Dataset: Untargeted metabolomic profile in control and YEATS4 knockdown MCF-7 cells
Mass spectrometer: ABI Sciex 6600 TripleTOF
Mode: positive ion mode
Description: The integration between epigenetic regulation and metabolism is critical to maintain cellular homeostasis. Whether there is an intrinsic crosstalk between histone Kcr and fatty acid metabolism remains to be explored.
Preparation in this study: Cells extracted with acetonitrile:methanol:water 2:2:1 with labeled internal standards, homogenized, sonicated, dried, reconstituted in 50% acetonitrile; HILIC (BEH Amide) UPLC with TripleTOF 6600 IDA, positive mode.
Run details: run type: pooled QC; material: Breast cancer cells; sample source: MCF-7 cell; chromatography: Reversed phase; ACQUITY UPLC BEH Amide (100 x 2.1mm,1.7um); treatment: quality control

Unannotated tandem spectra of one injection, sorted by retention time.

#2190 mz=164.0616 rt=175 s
45.0348 6
65.0398 11
67.0338 6
68.0270 6
69.0485 11
79.0264 6
91.0587 6
92.0255 65
93.0570 11
94.0439 6
96.0580 17
101.9883 6
107.0758 6
109.8743 6
119.0380 100
121.0551 61
147.0319 29
164.0641 11

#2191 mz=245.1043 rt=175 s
44.0500 10
51.0076 10
69.0356 21
70.0306 10
73.0292 10
86.0978 66
93.9689 10
96.0084 31
113.0390 100
119.0364 10
133.0594 10
142.0377 31
147.0319 10
150.8324 10
155.0330 10
164.0767 10
170.0966 10
221.1545 10

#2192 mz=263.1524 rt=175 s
41.9290 5
56.0507 29
59.0441 5
61.0181 10
86.0992 100
86.9921 5
90.8751 5
104.0580 45
120.8433 5
130.0516 10
132.0191 5
133.0351 10
141.1013 5
172.1188 10
175.9994 10
199.1034 10
232.0894 10
245.1000 10

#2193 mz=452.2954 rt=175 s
44.0509 33
62.0599 5
67.0510 2
69.0730 2
81.0746 2
83.0888 2
93.0706 2
95.0880 2
97.1062 2
109.1053 2
121.1092 2
135.1196 2
155.0155 3
216.0761 3
219.2276 2
237.2346 3
280.2716 7
311.2679 100

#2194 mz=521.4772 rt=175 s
44.0509 13
65.0840 7
67.0545 13
69.0695 7
81.0708 13
83.0901 7
85.1019 7
95.0852 13
98.9946 7
104.1154 7
111.1227 13
121.1077 7
141.1347 7
166.1842 7
184.0829 13
239.2498 13
311.2679 100
437.6976 13

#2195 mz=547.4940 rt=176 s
54.0301 3
55.0514 3
65.0455 3
81.0721 13
83.0901 6
95.0880 9
97.1076 6
121.1061 9
123.1250 6
135.1245 6
151.1502 6
163.1545 6
184.0829 6
209.2050 6
237.2238 13
265.2582 6
521.4812 6
547.5011 100

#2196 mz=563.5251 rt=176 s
95.0907 10
97.1021 21
135.1163 10
199.1093 10
218.9988 10
237.2216 10
247.2454 21
332.6974 9
336.1773 9
336.6594 9
337.2966 9
391.7515 10
394.1920 10
406.7858 10
479.2741 10
491.1115 10
547.4880 100
563.5259 81

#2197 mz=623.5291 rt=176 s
67.0579 5
71.0883 4
79.0588 3
81.0733 3
83.0888 4
91.0560 3
93.0706 3
95.0880 3
105.0712 4
107.0903 3
109.1053 4
111.1212 3
129.0726 4
159.1263 4
239.2476 4
313.2845 4
339.2972 5
623.5330 100

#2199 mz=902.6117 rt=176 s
40.0255 4
70.0894 4
165.2091 4
195.1139 4
250.8850 4
251.8230 4
274.1180 4
308.9811 4
312.2555 4
313.2795 9
339.2947 4
340.3102 4
364.2871 4
623.5260 31
624.5300 13
625.5385 100
805.7270 9
883.5795 13

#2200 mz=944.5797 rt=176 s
91.0319 7
117.9762 7
142.0344 7
183.1536 7
224.8966 7
242.7317 7
271.3399 7
277.9284 7
308.3120 7
339.3050 41
350.9015 7
385.2889 37
462.3235 13
508.2921 13
560.3177 13
606.2761 13
625.5349 69
944.5731 100

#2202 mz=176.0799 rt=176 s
51.9951 43
57.9168 43
58.0645 43
58.9858 50
61.0127 43
62.0025 43
64.8870 43
66.0103 43
70.0671 100
70.9285 43
74.9356 100
76.9292 100
84.0435 100
86.0106 50
95.0895 50
109.0218 50
130.0726 50
132.0322 50

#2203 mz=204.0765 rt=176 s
61.0171 50
72.0443 50
84.0461 50
85.0320 50
86.0993 100
96.0484 50
101.9756 50
102.9116 50
121.9506 50
129.1382 43
130.0678 43
130.8238 43
131.0731 50
132.1064 43
132.8311 43
135.9542 50
138.0598 50
144.0667 50

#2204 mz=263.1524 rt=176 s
56.0497 100
61.0127 31
69.0719 10
73.0305 10
86.1006 90
86.9883 10
97.0662 10
104.0539 74
115.0216 10
130.0742 10
132.0709 10
141.1099 10
172.1154 10
187.9203 10
202.0873 10
204.9905 10
230.1263 10
232.0854 31

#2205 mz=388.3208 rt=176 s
55.0525 20
57.0739 40
60.0810 20
61.0138 20
70.0683 20
71.0872 40
85.0307 60
86.0967 20
93.9513 20
101.0666 40
104.0553 20
111.0458 40
113.1348 20
129.0616 100
135.1133 20
146.1694 20
147.9863 20
388.3188 60

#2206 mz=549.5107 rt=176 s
57.0696 8
67.0569 8
69.0708 5
71.0848 8
81.0735 8
83.0877 8
85.1007 13
93.0721 5
95.0909 10
97.1036 10
109.1039 5
111.1228 8
123.1236 8
135.1198 8
151.1521 8
237.2328 10
239.2458 8
549.5063 100

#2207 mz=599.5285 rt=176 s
57.0718 5
67.0546 5
71.0896 8
79.0590 5
85.1020 5
93.0721 5
95.0867 10
109.1010 8
111.1228 5
133.1066 5
137.1350 8
149.0979 5
203.1916 13
239.2501 8
313.2824 41
367.2980 8
549.5162 34
599.5239 100

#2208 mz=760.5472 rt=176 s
184.0775 32
203.1876 3
311.2733 3
313.2949 3
340.3314 3
575.5199 100
599.3105 3
599.5135 12

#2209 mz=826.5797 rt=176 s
41.9800 4
80.9925 4
89.0716 4
147.8170 4
184.0851 7
186.0467 4
186.9506 4
209.1239 4
223.9789 4
428.0813 7
548.5053 7
549.5063 100
575.5267 66
641.5811 7
699.9158 7
739.4957 7
760.6296 50
826.5852 11

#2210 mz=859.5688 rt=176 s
101.0454 7
106.0734 7
114.8995 7
142.1435 7
160.0284 7
172.0048 7
181.1283 7
286.9961 7
287.2461 7
313.2899 14
325.8102 7
335.1633 7
370.1964 7
413.2003 7
455.7841 7
462.3000 7
549.5228 21
599.5273 100

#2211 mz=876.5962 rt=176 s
46.0754 6
61.9837 6
80.9343 6
81.9146 6
83.9765 6
107.9547 6
129.0105 6
146.9759 6
163.1170 6
270.1401 6
275.8779 6
292.7457 6
313.2849 25
554.0653 13
555.0781 13
597.6740 13
599.5308 100
859.5794 19

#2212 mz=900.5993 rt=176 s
138.0185 9
146.9384 9
158.8678 9
205.9192 17
220.1090 9
249.2564 9
313.2774 9
321.2097 9
344.0385 9
355.3255 9
425.4683 9
475.8627 9
478.3615 9
497.0381 9
513.8718 9
514.6973 9
599.5308 43
623.5339 100

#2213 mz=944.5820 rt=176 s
89.0690 8
142.0329 8
177.2024 8
207.1775 8
248.1172 8
337.2790 8
339.2977 40
385.3005 40
460.3048 8
462.3211 16
508.2991 24
560.3052 8
606.3046 16
623.5339 24
629.6727 8
641.7484 8
659.1495 8
944.5744 100

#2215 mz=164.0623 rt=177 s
40.0273 4
48.9345 5
67.0327 9
69.0474 9
79.0352 5
82.0329 5
86.9935 5
92.0270 23
96.0595 14
119.0381 100
121.0553 44
131.0666 5
137.0593 5
138.0103 5
147.0372 9
153.1596 5
155.0262 5
164.0625 18

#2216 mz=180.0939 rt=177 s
45.0339 100
57.0718 67
70.0648 33
77.0377 33
89.0637 67
92.0229 33
96.0526 33
105.0367 67
110.0425 33
112.0670 33
119.0366 100
121.0506 67
134.8928 33
135.0365 67
136.0427 33
137.0626 67
138.0416 33
162.0866 67

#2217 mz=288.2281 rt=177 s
57.0325 7
60.0832 14
76.0173 7
81.0722 7
83.0902 7
84.0512 7
85.0294 100
85.9989 7
95.0826 7
106.0778 7
113.0884 7
119.9183 7
127.1164 7
144.1039 14
153.0465 14
171.1763 7
177.8409 7
229.1531 14

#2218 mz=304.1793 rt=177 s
48.9453 33
77.9445 33
80.9621 33
83.0838 33
85.0320 67
106.8681 33
111.1184 67
113.0630 33
127.0530 33
142.0748 33
144.0819 100
159.0982 100
185.0990 33
187.0775 33
199.1096 33
212.2388 33
224.1241 33
241.1472 33

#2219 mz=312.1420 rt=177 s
53.0093 10
55.0452 10
67.9680 10
84.9180 10
85.0346 10
99.1024 10
111.1184 10
136.0657 30
152.0554 10
156.1183 10
180.0970 100
186.8142 10
186.9583 10
188.2403 10
188.8346 20
208.9512 10
212.1221 10
221.2468 10

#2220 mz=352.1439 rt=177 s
41.9673 100
44.9274 100
110.0351 100
132.0467 100
140.0817 100
162.9896 100
167.0733 100
180.1046 100
195.0729 100
224.8063 100
239.9484 86
242.8788 86
243.2008 86
245.0365 86
253.1722 100
271.1042 100
286.0564 100
291.0985 100

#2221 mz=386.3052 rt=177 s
62.0501 12
69.0754 12
85.0307 24
90.0612 12
123.1221 12
145.0535 24
170.9190 12
179.8029 12
194.9277 12
197.8662 12
207.1795 12
219.7713 12
244.7990 12
249.9580 12
258.8545 12
338.8889 24
352.1431 12
386.2998 100

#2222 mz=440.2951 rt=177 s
44.0519 50
87.0289 25
95.0881 25
104.1141 50
107.1254 25
136.0690 25
184.0794 75
200.9740 25
262.8903 25
281.0230 25
296.1629 25
298.3460 25
299.2643 100
318.8666 25
322.1045 25
331.8602 25
344.2028 25
358.6925 25
